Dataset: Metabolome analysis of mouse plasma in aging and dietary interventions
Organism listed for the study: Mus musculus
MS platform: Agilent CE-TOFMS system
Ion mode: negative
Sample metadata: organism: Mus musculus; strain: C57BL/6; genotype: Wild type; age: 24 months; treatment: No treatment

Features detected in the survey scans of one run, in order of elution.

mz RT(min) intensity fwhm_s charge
61.180 14.52 2.6e3 6 -
62.027 14.52 2.3e3 5 -
118.273 14.53 1.9e3 6 -
194.983 14.54 3.0e3 13 -
60.166 14.57 6.8e3 13 -
118.920 14.57 1.7e3 4 -
121.637 14.57 1.5e3 4 -
92.649 14.57 1.4e3 7 -
120.830 14.58 2.7e3 5 -
120.542 14.59 3.6e3 7 -
120.587 14.59 3.5e3 7 -
106.024 14.59 2.0e3 5 -
86.002 14.59 1.4e3 32 -
94.992 14.60 2.0e3 34 -
60.184 14.61 6.5e3 16 -
61.116 14.61 3.0e3 11 -
118.837 14.62 1.6e3 7 -
60.477 14.63 4.1e3 5 -
61.089 14.63 3.1e3 5 -
94.016 14.64 4.5e3 33 -
60.869 14.64 2.7e3 5 -
118.299 14.64 1.9e3 8 -
106.021 14.64 1.7e3 5 -
60.794 14.67 2.9e3 7 -
118.957 14.67 1.6e3 7 -
120.446 14.68 4.1e3 11 -
118.501 14.68 1.7e3 3 -
121.175 14.69 2.3e3 6 -
61.244 14.69 2.2e3 8 -
118.805 14.69 1.6e3 5 -
61.072 14.70 3.6e3 7 -
60.622 14.71 3.3e3 4 -
61.500 14.71 1.9e3 5 -
117.997 14.72 1.7e3 4 -
118.311 14.73 1.8e3 5 -
59.949 14.74 7.2e3 7 -
72.995 14.74 1.6e3 63 -
120.203 14.76 7.1e3 9 -
118.476 14.76 2.1e3 4 -
106.021 14.76 1.9e3 5 -
